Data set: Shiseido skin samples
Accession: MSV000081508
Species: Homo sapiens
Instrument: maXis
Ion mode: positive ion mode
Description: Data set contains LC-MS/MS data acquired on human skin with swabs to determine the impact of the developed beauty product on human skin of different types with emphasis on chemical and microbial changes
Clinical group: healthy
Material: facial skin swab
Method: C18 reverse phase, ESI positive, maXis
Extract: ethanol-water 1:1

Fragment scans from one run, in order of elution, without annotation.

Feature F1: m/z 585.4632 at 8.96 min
large, above 20% of base peak: 585.468. small, below 20%: 253.169 271.217 281.293 284.246 284.884 311.704 426.775 447.283 452.407 452.772 464.349 479.441 485.301 493.901 497.261 522.705 540.315 542.994 559.688 560.653 581.008 582.394 582.535 582.900 583.426 583.549.

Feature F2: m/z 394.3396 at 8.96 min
large, above 20% of base peak: 394.344. small, below 20%: 134.098 157.123 170.994 190.904 225.932 228.884 250.157 264.904 311.212 322.253 323.263 338.049 377.157.

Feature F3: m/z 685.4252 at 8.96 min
large, above 20% of base peak: 685.432. small, below 20%: 102.064 143.081 159.139 175.127 178.120 190.900 208.909 229.138 294.940 299.066 309.281 326.727 329.089 365.265 384.743 400.989 407.296 413.268 416.266 422.759 430.335 467.352 509.340 526.741 559.529 573.878 587.408 592.745 604.432 623.035 649.422 665.452 665.546 675.175 683.501.

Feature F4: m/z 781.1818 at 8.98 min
large, above 20% of base peak: 781.189. small, below 20%: 87.080 99.084 225.051 227.041 240.098 268.977 282.056 286.008 291.216 295.104 299.064 303.017 327.960 348.232 355.072 359.059 361.031 372.100 373.098 374.102 431.084 446.107 449.117 503.314 504.116 655.448 679.456 732.976 737.507 760.492 768.494 777.502 777.601 779.476 779.510.

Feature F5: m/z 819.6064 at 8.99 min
large, above 20% of base peak: 90.975 103.076 184.889 190.897 200.954 229.160 249.248 291.209 307.717 309.274 310.290 323.156 444.138 453.087 470.334 479.306 504.840 535.475 581.857 587.409 603.596 611.397 640.347 640.941 659.900 679.458 701.374 701.504 728.135 763.156 763.392 764.525 772.959 789.548 801.529 817.640.

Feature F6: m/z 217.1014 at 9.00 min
large, above 20% of base peak: 217.105. small, below 20%: 80.946 201.133.

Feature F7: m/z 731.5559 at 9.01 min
large, above 20% of base peak: 731.561. small, below 20%: 87.065 196.128 265.177 309.285 311.193 313.316 315.914 332.234 347.248 393.213 399.097 400.737 442.394 560.511 566.891 567.479 571.347 580.843 594.466 613.360 630.713 673.763 687.441 708.944 727.655 728.537 728.623 729.524.

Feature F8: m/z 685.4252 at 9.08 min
large, above 20% of base peak: 133.088 175.134 182.129 190.902 191.897 193.054 208.912 227.086 241.258 247.072 255.282 289.160 291.021 305.121 306.848 330.092 349.179 365.804 378.978 426.762 456.736 457.738 509.747 516.924 526.290 552.743 590.731 602.467 608.402 664.432 665.476 667.560 682.581 683.581.

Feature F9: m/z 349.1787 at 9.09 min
large, above 20% of base peak: 349.181. small, below 20%: 180.880 190.904 306.997 330.107 347.206.

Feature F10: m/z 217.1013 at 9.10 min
large, above 20% of base peak: 80.952 217.104. small, below 20%: 121.079 173.108 174.106 189.121.

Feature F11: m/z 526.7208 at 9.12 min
large, above 20% of base peak: 190.901 191.905 192.926 208.912. small, below 20%: 129.090 177.149 188.908 206.918 209.099 226.920 256.262 289.265 360.822 382.232 387.248 422.788.

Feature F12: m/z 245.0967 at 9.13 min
large, above 20% of base peak: 245.097. small, below 20%: 162.046 203.997.

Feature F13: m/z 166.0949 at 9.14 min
large, above 20% of base peak: 124.086 125.077 141.054 147.093 148.092 149.082.

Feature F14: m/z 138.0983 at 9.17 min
large, above 20% of base peak: 95.061 96.079.

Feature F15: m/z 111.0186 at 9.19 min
large, above 20% of base peak: 97.009.

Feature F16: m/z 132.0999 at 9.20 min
large, above 20% of base peak: 86.107 99.511 108.517 108.540 109.521 114.977 132.101. small, below 20%: 101.530 109.543.

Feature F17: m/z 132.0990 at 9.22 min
large, above 20% of base peak: 86.097 109.020 112.016 121.965 132.103. small, below 20%: 111.018 117.960.

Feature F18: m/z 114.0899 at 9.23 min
large, above 20% of base peak: 114.090. small, below 20%: 113.105 114.033 114.068.

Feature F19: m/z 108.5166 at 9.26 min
large, above 20% of base peak: 108.057.

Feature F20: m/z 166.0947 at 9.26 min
large, above 20% of base peak: 97.077 125.105 131.077 148.082 149.075 151.086 166.094.

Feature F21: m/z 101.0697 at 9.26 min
large, above 20% of base peak: 101.072. small, below 20%: 100.835.

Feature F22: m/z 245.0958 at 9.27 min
large, above 20% of base peak: 203.985 245.097. small, below 20%: 149.079 163.111 186.889 204.130 215.097.

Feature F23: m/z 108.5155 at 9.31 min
large, above 20% of base peak: 107.964.

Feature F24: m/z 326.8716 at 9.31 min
large, above 20% of base peak: 90.976 158.961. small, below 20%: 159.966 162.906 176.973 190.899 210.879 279.904 285.115 325.236 325.329.

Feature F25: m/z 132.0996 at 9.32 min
large, above 20% of base peak: 86.095 101.013 111.014 115.968 132.103.

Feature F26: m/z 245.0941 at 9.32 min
large, above 20% of base peak: 245.096. small, below 20%: 186.076 205.119 221.004 227.110.

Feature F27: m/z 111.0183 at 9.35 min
large, above 20% of base peak: 107.007 108.971 109.019.

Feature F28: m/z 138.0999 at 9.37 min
large, above 20% of base peak: 119.960 120.053 138.104.

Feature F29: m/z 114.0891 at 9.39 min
large, above 20% of base peak: 114.092. small, below 20%: 95.081.

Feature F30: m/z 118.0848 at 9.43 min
large, above 20% of base peak: 118.087. small, below 20%: 116.977 118.115.

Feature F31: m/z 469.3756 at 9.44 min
large, above 20% of base peak: 188.100 193.162 222.228 261.123 267.165 282.100 287.173 301.913 302.898 440.791 469.372. small, below 20%: 158.961 190.907 209.027 244.058 245.049 263.722 284.815 300.849 303.903 322.989 423.138 467.408.

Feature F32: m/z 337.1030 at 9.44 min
large, above 20% of base peak: 200.878 268.120 320.294 335.165 337.100. small, below 20%: 320.117 321.341 335.198.

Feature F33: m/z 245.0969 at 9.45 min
large, above 20% of base peak: 107.967 217.071 245.097. small, below 20%: 124.082 175.100.

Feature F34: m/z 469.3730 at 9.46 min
large, above 20% of base peak: 132.988 158.963 267.011 284.814 288.185 333.106 344.798 346.121 390.964 400.722 422.806 437.227 450.975 467.336 467.367. small, below 20%: 108.130 305.112.

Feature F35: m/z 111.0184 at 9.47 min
large, above 20% of base peak: 97.008 109.021.

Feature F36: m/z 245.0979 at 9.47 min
large, above 20% of base peak: 107.964 245.099. small, below 20%: 90.976 160.106 187.050 230.088.

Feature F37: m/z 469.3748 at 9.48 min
large, above 20% of base peak: 469.375. small, below 20%: 184.881 226.951 240.914 251.071 267.059 304.107 318.839 320.971 401.404 426.020 430.972 467.350.

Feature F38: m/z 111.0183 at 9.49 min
large, above 20% of base peak: 99.951.

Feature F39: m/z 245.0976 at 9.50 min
large, above 20% of base peak: 124.090 245.098. small, below 20%: 148.094 160.097 165.117 177.012 187.099 211.170 219.086 219.129.

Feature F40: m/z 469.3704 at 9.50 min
large, above 20% of base peak: 107.959 356.855 469.377. small, below 20%: 147.093 193.099 261.213 262.867 333.336 334.219 414.808 426.986 442.683.
